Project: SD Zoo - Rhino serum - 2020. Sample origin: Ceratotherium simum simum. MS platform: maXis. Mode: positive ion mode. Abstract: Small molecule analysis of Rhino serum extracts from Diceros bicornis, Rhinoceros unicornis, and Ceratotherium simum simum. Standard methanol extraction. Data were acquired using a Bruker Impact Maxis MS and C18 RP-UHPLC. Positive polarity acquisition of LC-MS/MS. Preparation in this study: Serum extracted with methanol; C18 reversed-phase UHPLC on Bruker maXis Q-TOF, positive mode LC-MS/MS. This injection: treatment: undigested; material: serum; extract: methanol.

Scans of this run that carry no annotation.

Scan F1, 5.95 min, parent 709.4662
large (15-100%): 709.4691; 437.1944
small (0-15%): 438.2013; 423.1709; 324.1528; 296.1549; 295.1487

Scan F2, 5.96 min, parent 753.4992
large (15-100%): 753.4977; 438.1982; 437.1934
small (0-15%): 622.0283; 439.2024; 195.1017; 123.0407

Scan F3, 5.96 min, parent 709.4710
large (15-100%): 709.4717; 437.1934
small (0-15%): 438.2006

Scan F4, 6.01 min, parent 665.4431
large (15-100%): 665.4443
small (0-15%): 437.1941; 409.2212

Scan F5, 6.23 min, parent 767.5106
large (15-100%): 767.5137
small (0-15%): 351.1841

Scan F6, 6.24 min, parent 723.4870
large (15-100%): 723.4835

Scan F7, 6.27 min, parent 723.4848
large (15-100%): 723.4873

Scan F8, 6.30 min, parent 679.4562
large (15-100%): 679.4579
small (0-15%): 677.4349; 253.1064; 223.0903

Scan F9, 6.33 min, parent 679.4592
large (15-100%): 679.4604
small (0-15%): 679.3539

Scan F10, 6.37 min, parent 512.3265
large (15-100%): 512.3224
small (0-15%): 509.3070; 267.1146

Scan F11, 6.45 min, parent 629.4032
large (15-100%): 629.3970
small (0-15%): 626.3959; 357.1478; 181.0838; 139.0739; 137.0557; 133.0863; 123.0398

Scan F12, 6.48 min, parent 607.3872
large (15-100%): 607.3841
small (0-15%): 137.0577; 133.0842; 89.0596

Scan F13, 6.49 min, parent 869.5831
large (15-100%): 869.5842
small (0-15%): 197.0795

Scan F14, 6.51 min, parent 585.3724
large (15-100%): 585.3726
small (0-15%): 582.3517; 358.1483; 357.1632; 195.0979; 123.0426; 94.0756; 89.0615

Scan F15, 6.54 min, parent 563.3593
large (15-100%): 563.3551
small (0-15%): 318.2340; 317.1662; 255.1240; 123.0841; 89.0603

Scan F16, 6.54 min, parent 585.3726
large (15-100%): 585.3704
small (0-15%): 417.2450; 341.1756; 195.1011; 123.0812; 123.0423; 103.0754

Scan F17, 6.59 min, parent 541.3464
large (15-100%): 541.3443
small (0-15%): 309.1692; 295.1534; 209.0780; 193.0831; 157.0211; 133.0857; 123.0444; 103.0766; 89.0623

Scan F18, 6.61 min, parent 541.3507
large (15-100%): 541.3436
small (0-15%): 538.3282; 351.1875; 279.1226; 237.1105; 163.0730; 123.0797; 123.0412

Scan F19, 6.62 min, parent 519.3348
large (15-100%): 519.3315
small (0-15%): 191.0271; 163.1441; 89.0610

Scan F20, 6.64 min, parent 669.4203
large (15-100%): 669.4172
small (0-15%): 636.9119; 636.4031; 409.2185; 237.1076; 197.0773; 159.1388; 123.0774; 123.0415

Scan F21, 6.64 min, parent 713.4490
large (15-100%): 713.4449
small (0-15%): 681.4363; 207.0976; 177.1202; 159.1381; 133.0867; 115.1130

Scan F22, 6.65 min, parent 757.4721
large (15-100%): 757.4734
small (0-15%): 754.4670; 419.1895; 369.1871; 194.0559; 123.0409

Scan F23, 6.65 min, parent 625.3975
large (15-100%): 623.0320; 622.0285
small (0-15%): 625.3926; 558.0166; 540.0062; 477.9886; 475.9947

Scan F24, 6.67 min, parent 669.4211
large (15-100%): 669.4193
small (0-15%): 644.3854; 636.9247; 159.1384; 147.0993; 145.1231

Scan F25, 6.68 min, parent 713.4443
large (15-100%): 713.4481
small (0-15%): 421.2424; 320.2623; 238.1101

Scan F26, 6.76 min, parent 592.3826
large (15-100%): 592.3812
small (0-15%): 371.1570; 295.1583; 80.9500

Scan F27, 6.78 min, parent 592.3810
large (15-100%): 592.3812
small (0-15%): 589.3890; 371.1588; 320.2542; 277.1388; 237.1033; 123.0414

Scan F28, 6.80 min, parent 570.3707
large (15-100%): 570.3671
small (0-15%): 237.1090; 123.0429; 89.0587

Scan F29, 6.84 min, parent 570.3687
large (15-100%): 570.3655
small (0-15%): 568.3393; 335.1475; 309.1277; 251.1296; 213.1086; 197.0807; 123.0423

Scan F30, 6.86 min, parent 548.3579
large (15-100%): 548.3532
small (0-15%): 492.2703; 491.2756; 153.0207; 137.0572; 101.0598

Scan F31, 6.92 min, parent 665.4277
large (15-100%): 665.4296
small (0-15%): 383.1989; 371.1614; 351.1788; 133.0851; 123.0431

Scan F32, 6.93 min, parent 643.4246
large (15-100%): 518.3347; 326.1650; 123.0445; 89.0641

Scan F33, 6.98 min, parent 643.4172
large (15-100%): 643.4174
small (0-15%): 640.4205; 583.2795; 381.1842; 137.0578; 113.0590

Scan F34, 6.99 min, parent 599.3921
large (15-100%): 599.3871
small (0-15%): 597.3843; 596.3860; 295.1479; 239.1258; 223.0946; 209.0722; 181.0874; 137.0586; 133.0854

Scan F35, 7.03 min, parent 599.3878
large (15-100%): 599.3865; 596.3860
small (0-15%): 597.3883; 279.1129; 251.1302; 193.0837; 181.0853; 89.0622

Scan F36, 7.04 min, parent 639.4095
large (15-100%): 639.4063
small (0-15%): 636.4029; 123.0402

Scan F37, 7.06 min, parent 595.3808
large (15-100%): 595.3818
small (0-15%): 593.3650; 592.6968; 592.3837; 309.1651; 237.1131; 149.0569; 123.0418; 89.0591

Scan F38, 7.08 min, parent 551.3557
large (15-100%): 551.3567
small (0-15%): 548.6830; 333.1972; 253.1037; 223.0934; 171.0596; 99.0834

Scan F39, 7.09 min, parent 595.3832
large (15-100%): 595.3834
small (0-15%): 593.3710; 175.0288; 137.0579; 129.0907; 123.0432

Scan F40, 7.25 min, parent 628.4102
large (15-100%): 628.4096
small (0-15%): 626.7201; 625.0278; 297.1323; 251.1290; 237.1118; 195.0963; 180.8936; 159.1373; 123.0460
